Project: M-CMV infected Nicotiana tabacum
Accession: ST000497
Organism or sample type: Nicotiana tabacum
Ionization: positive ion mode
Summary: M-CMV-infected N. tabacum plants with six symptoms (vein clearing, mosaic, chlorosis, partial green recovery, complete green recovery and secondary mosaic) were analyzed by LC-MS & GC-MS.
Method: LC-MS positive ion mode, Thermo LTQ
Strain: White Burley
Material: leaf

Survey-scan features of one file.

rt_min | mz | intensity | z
3.05 | 388.2 | 1.7e4 | -
3.05 | 227.2 | 1.5e4 | -
3.05 | 442.3 | 1.3e4 | -
3.05 | 228.2 | 1.1e4 | -
3.05 | 243.2 | 9.8e3 | -
3.05 | 289.2 | 9.8e3 | -
3.06 | 496.3 | 2.2e4 | 1
3.06 | 192.1 | 1.1e4 | -
3.06 | 498.4 | 1.1e4 | -
3.07 | 736.3 | 4.1e4 | -
3.07 | 473.5 | 1.1e4 | -
3.08 | 138.0 | 2.0e4 | -
3.08 | 375.3 | 1.9e4 | -
3.08 | 668.8 | 1.4e4 | -
3.08 | 743.7 | 9.5e3 | -
3.08 | 162.1 | 1.8e4 | -
3.09 | 352.2 | 1.6e4 | -
3.09 | 259.3 | 1.1e4 | -
3.10 | 462.3 | 1.2e4 | -
3.10 | 282.3 | 1.1e4 | -
3.11 | 231.6 | 1.6e4 | -
3.11 | 466.7 | 1.5e4 | -
3.11 | 482.3 | 1.0e4 | -
3.11 | 201.1 | 5.0e4 | -
3.11 | 105.2 | 2.4e4 | -
3.11 | 437.3 | 2.0e4 | 1
3.11 | 284.3 | 1.2e4 | -
3.12 | 266.2 | 3.1e4 | -
3.12 | 293.2 | 1.6e4 | -
3.12 | 889.4 | 1.4e4 | 1
3.14 | 346.3 | 3.1e4 | -
3.14 | 347.4 | 2.4e4 | -
3.14 | 281.2 | 1.6e4 | -
3.14 | 419.2 | 1.0e4 | -
3.14 | 305.2 | 3.0e4 | -
3.14 | 467.2 | 1.5e4 | 1
3.14 | 324.2 | 1.4e4 | -
3.14 | 695.3 | 1.4e4 | 1
3.14 | 104.0 | 1.4e4 | -
3.14 | 483.9 | 1.3e4 | -
3.15 | 489.4 | 2.8e4 | -
3.15 | 519.3 | 2.4e4 | 1
3.15 | 257.2 | 2.1e4 | -
3.15 | 411.4 | 1.7e4 | -
3.15 | 329.4 | 1.5e4 | -
3.15 | 388.3 | 1.1e4 | -
3.16 | 323.7 | 1.7e4 | -
3.16 | 345.3 | 1.6e4 | -
3.16 | 390.2 | 1.5e4 | -
3.17 | 340.2 | 2.4e4 | 1
3.17 | 260.3 | 1.8e4 | -
3.17 | 335.2 | 1.2e4 | -
3.17 | 583.3 | 1.1e4 | -
3.17 | 332.4 | 1.1e4 | -
3.17 | 355.6 | 9.5e3 | -
3.17 | 635.8 | 9.3e3 | -
3.17 | 684.5 | 1.4e4 | -
3.17 | 349.3 | 1.2e4 | -
3.17 | 354.3 | 1.1e4 | -
3.17 | 176.1 | 1.1e4 | -
3.18 | 405.5 | 1.6e4 | -
3.18 | 250.2 | 1.1e4 | -
3.18 | 353.2 | 1.1e4 | -
3.18 | 366.2 | 1.0e4 | -
3.18 | 357.3 | 9.6e3 | -
3.19 | 400.2 | 5.5e4 | -
3.20 | 318.2 | 2.2e4 | -
3.20 | 323.3 | 1.9e4 | -
3.20 | 685.5 | 1.5e4 | -
3.20 | 710.5 | 4.1e4 | 1
3.20 | 659.4 | 1.8e4 | -
3.21 | 432.1 | 3.1e4 | 1
3.21 | 517.2 | 1.9e4 | 1
3.22 | 139.1 | 5.3e4 | -
3.22 | 538.1 | 3.9e4 | 1
3.22 | 449.1 | 3.7e4 | -
3.22 | 348.3 | 2.5e4 | -
3.22 | 726.5 | 1.4e4 | -
3.22 | 496.4 | 1.2e4 | -
3.22 | 285.2 | 1.1e4 | -
3.23 | 298.0 | 4.0e4 | 1
3.23 | 400.2 | 2.2e4 | -
3.23 | 484.2 | 1.3e4 | 1
3.23 | 319.2 | 1.2e4 | -
3.23 | 871.6 | 1.2e4 | -
3.23 | 156.1 | 1.1e4 | -
3.24 | 232.1 | 4.5e4 | -
3.24 | 855.1 | 1.6e4 | -
3.24 | 631.0 | 1.3e4 | -
3.25 | 422.2 | 1.4e4 | -
3.25 | 700.2 | 1.4e4 | 1
3.25 | 290.1 | 1.1e4 | -
3.25 | 397.1 | 2.6e4 | -
3.25 | 296.5 | 2.4e4 | -
3.25 | 369.1 | 2.1e4 | -
3.25 | 214.2 | 1.8e4 | -
3.25 | 98.9 | 1.4e4 | -
3.26 | 296.2 | 3.7e4 | 1
3.26 | 434.3 | 3.5e4 | -
3.26 | 295.3 | 3.3e4 | -
3.26 | 466.8 | 3.1e4 | 1
3.26 | 807.4 | 2.9e4 | -
3.26 | 492.4 | 2.5e4 | 1
3.26 | 439.3 | 1.8e4 | 1
3.26 | 491.6 | 1.4e4 | -
3.26 | 293.2 | 1.2e4 | -
3.26 | 346.3 | 1.1e4 | -
3.26 | 492.1 | 4.3e4 | 1
3.26 | 489.4 | 3.0e4 | 1
3.26 | 423.3 | 2.6e4 | -
3.26 | 497.5 | 2.1e4 | -
3.26 | 194.1 | 2.0e4 | -
3.26 | 231.2 | 1.7e4 | -
3.26 | 355.4 | 1.6e4 | -
3.26 | 350.3 | 1.1e4 | -
3.27 | 411.4 | 3.0e4 | 1
3.27 | 352.2 | 1.2e4 | -
3.27 | 405.1 | 1.1e4 | -
3.27 | 503.5 | 9.8e3 | 1
3.27 | 349.2 | 9.7e3 | -
3.28 | 226.2 | 3.0e4 | -
3.28 | 427.3 | 9.9e3 | -
3.28 | 366.3 | 9.7e3 | -
3.29 | 268.2 | 3.4e4 | -
3.29 | 540.2 | 2.3e4 | 1
3.29 | 262.2 | 1.2e4 | -
3.29 | 273.3 | 1.1e4 | -
3.29 | 222.2 | 1.1e4 | -
3.29 | 373.3 | 1.0e4 | -
3.29 | 418.2 | 9.5e3 | -
3.29 | 240.2 | 4.4e4 | -
3.29 | 404.1 | 2.6e4 | -
3.29 | 462.6 | 2.3e4 | -
3.29 | 463.5 | 2.0e4 | 1
3.29 | 438.2 | 1.4e4 | -
3.29 | 250.2 | 1.0e4 | -
3.30 | 218.9 | 2.9e4 | -
3.30 | 288.3 | 2.1e4 | -
3.30 | 458.2 | 1.9e4 | 1
3.30 | 461.9 | 1.3e4 | -
3.31 | 332.3 | 1.4e4 | -
3.31 | 590.4 | 2.0e4 | 1
3.31 | 247.2 | 1.6e4 | -
3.31 | 568.4 | 9.5e3 | -
3.32 | 225.1 | 5.6e4 | -
3.32 | 374.2 | 4.0e4 | 1
3.32 | 518.2 | 1.9e4 | -
3.32 | 276.2 | 1.1e4 | -
3.33 | 337.4 | 2.5e4 | -
3.33 | 294.3 | 1.2e4 | -
3.33 | 390.6 | 1.1e4 | -
3.33 | 436.3 | 1.1e4 | -
3.33 | 338.0 | 5.2e4 | 1
3.33 | 623.1 | 4.7e4 | 1
3.33 | 407.3 | 1.6e4 | -
3.33 | 365.3 | 1.5e4 | -
3.34 | 174.1 | 1.9e4 | -
3.34 | 555.4 | 1.2e4 | -
3.35 | 710.5 | 5.0e4 | 1
3.35 | 307.2 | 3.6e4 | 1
3.35 | 687.7 | 2.8e4 | -
3.35 | 726.5 | 2.7e4 | 1
3.36 | 686.3 | 2.1e4 | -
3.36 | 315.3 | 1.2e4 | -
3.36 | 316.3 | 1.0e4 | -
3.37 | 215.2 | 3.1e4 | -
3.37 | 303.5 | 2.6e4 | -
3.37 | 129.1 | 2.1e4 | -
3.37 | 387.1 | 1.8e4 | -
3.37 | 413.5 | 1.6e4 | -
3.37 | 223.2 | 1.3e4 | -
3.37 | 560.3 | 1.3e4 | -
3.37 | 427.4 | 1.2e4 | -
3.37 | 405.4 | 1.2e4 | -
3.37 | 254.1 | 1.2e4 | -
3.37 | 409.3 | 1.1e4 | -
3.37 | 520.4 | 1.0e4 | -
3.37 | 334.3 | 9.6e3 | -
3.38 | 564.4 | 4.2e4 | 1
3.38 | 273.2 | 2.0e4 | -
3.38 | 262.3 | 1.7e4 | -
3.38 | 388.2 | 1.4e4 | -
3.38 | 855.4 | 1.3e4 | -
3.38 | 435.4 | 1.3e4 | -
3.38 | 263.2 | 9.8e3 | -
3.39 | 641.2 | 2.3e4 | -
3.39 | 229.2 | 1.9e4 | -
3.39 | 663.2 | 1.7e4 | -
3.39 | 623.3 | 1.0e4 | -
3.39 | 430.3 | 9.6e3 | -
3.39 | 406.2 | 2.8e4 | -
3.39 | 296.0 | 1.4e4 | -
3.39 | 387.9 | 9.7e3 | -
3.40 | 371.2 | 2.7e4 | 1
3.40 | 454.7 | 1.5e4 | -
3.40 | 426.5 | 1.4e4 | -
3.40 | 431.4 | 1.3e4 | 1
3.40 | 455.3 | 1.1e4 | -
3.40 | 570.4 | 9.9e3 | -
3.40 | 458.5 | 9.8e3 | -
